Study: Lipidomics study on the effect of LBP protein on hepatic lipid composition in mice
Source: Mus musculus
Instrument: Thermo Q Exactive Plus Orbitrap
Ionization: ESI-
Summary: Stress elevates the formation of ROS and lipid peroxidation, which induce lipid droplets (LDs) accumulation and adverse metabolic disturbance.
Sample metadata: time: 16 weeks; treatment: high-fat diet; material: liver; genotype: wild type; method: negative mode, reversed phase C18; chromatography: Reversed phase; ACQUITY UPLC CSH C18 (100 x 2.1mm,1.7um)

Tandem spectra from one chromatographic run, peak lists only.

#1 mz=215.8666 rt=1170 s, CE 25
125.871, 0.79
144.007, 0.33
157.861, 1.00

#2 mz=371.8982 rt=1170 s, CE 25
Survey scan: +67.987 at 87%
79.361, 0.35
89.150, 0.38
126.903, 0.79
147.921, 0.37
235.924, 1.00
301.543, 0.31

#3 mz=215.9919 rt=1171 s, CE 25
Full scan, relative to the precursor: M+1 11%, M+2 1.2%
125.871, 0.06
144.007, 0.02
157.861, 0.06
215.992, 1.00

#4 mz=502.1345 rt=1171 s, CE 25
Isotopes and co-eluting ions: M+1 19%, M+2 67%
107.877, 0.04
155.823, 0.06
220.851, 0.28
230.764, 0.07
302.204, 0.04
456.129, 1.00

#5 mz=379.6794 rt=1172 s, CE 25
126.903, 0.09
166.031, 0.03
174.954, 0.04
202.978, 0.03
228.854, 0.05
252.752, 0.02
252.775, 1.00

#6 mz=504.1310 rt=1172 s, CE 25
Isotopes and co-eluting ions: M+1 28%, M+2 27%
140.045, 0.05
157.914, 0.05
218.186, 0.06
222.848, 0.20
231.930, 0.19
299.917, 0.12
324.959, 0.05
458.126, 1.00
495.842, 0.06

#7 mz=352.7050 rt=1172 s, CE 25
81.998, 0.02
126.903, 0.69
146.936, 0.09
168.025, 0.02
218.867, 0.03
352.705, 1.00

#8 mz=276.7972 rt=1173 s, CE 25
92.926, 0.02
126.903, 0.38
202.937, 0.01
209.079, 0.01
276.797, 1.00

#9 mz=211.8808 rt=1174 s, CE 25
126.903, 1.00
161.855, 0.01
211.881, 0.23

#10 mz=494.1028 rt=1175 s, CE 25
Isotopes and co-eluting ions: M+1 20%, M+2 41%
107.120, 0.03
126.904, 0.04
220.851, 0.12
221.901, 0.07
222.849, 0.22
231.930, 0.05
282.138, 0.04
456.129, 0.37
458.127, 1.00
494.102, 0.52

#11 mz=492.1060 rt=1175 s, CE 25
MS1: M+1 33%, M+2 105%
126.904, 0.04
205.031, 0.02
217.867, 0.02
220.852, 0.18
228.071, 0.04
242.895, 0.02
348.259, 0.03
454.131, 0.05
456.129, 1.00
492.106, 0.42

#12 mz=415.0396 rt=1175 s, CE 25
126.903, 1.00
265.146, 0.51
369.396, 0.05
415.040, 0.18

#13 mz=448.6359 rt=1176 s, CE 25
87.647, 0.04
110.626, 0.03
126.903, 0.50
137.342, 0.03
229.351, 0.07
263.268, 0.04
448.637, 1.00

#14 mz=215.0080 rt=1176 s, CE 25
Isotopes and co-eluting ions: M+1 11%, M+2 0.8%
214.958, 0.01
215.008, 1.00

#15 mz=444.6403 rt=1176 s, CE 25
126.903, 1.00
160.841, 0.03
162.839, 0.03
168.133, 0.02
227.769, 0.03

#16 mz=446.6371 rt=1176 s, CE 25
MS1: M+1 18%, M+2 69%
105.952, 0.03
122.139, 0.03
126.903, 1.00
174.954, 0.04
184.861, 0.03
229.783, 0.05
309.103, 0.03

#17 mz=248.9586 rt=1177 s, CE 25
99.924, 0.07
112.984, 1.00
115.918, 0.04
126.903, 0.07
135.861, 0.03
141.169, 0.03
158.937, 0.06
181.049, 0.03

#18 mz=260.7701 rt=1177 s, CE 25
125.095, 0.15
126.903, 1.00
142.896, 0.03
144.880, 0.04
187.096, 0.28
217.199, 0.03
250.285, 0.03
260.770, 0.83

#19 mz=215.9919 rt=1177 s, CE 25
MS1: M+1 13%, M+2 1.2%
125.871, 0.06
144.007, 0.02
157.861, 0.05
215.992, 1.00

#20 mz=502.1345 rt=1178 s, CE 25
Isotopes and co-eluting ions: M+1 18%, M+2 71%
110.923, 0.05
220.852, 0.23
229.098, 0.09
247.866, 0.04
430.956, 0.04
456.129, 1.00
458.756, 0.04
463.433, 0.04

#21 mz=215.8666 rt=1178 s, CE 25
125.871, 0.92
144.007, 0.30
157.861, 1.00

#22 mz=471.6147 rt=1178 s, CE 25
83.048, 0.06
97.064, 0.47
113.023, 0.15
126.903, 0.09
159.064, 0.17
215.090, 0.14
233.102, 0.19
255.231, 0.32
344.711, 1.00

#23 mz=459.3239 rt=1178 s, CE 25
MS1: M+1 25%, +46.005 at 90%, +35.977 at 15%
102.955, 0.04
102.967, 0.03
110.935, 0.03
125.877, 0.03
222.848, 0.03
229.259, 0.04
265.147, 0.14
323.104, 0.06
335.714, 0.03
459.323, 1.00

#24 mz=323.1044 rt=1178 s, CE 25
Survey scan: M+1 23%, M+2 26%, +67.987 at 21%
102.955, 0.02
126.904, 0.03
151.179, 0.02
186.858, 0.02
228.753, 0.03
254.986, 0.02
264.897, 0.02
265.146, 1.00
305.804, 0.02
323.107, 0.10

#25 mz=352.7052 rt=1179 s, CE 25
79.967, 0.02
126.903, 0.72
146.937, 0.09
190.925, 0.02
218.865, 0.04
229.222, 0.02
267.142, 0.02
352.705, 1.00

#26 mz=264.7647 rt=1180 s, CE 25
96.958, 0.33
126.903, 1.00
220.812, 0.06
264.765, 0.68

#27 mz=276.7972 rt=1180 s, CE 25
92.926, 0.01
126.903, 0.38
208.957, 0.01
209.077, 0.01
276.797, 1.00

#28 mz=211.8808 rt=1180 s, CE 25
126.903, 1.00
167.882, 0.01
211.881, 0.24

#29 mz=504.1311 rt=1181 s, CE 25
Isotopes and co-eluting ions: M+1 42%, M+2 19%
187.940, 0.08
222.848, 0.27
231.929, 0.18
232.050, 0.07
254.045, 0.06
254.106, 0.05
299.917, 0.12
317.148, 0.06
432.321, 0.06
458.126, 1.00

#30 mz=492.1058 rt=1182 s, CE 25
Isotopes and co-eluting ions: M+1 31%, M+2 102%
160.797, 0.02
171.980, 0.02
217.863, 0.03
220.851, 0.18
390.840, 0.03
456.129, 1.00
492.106, 0.41
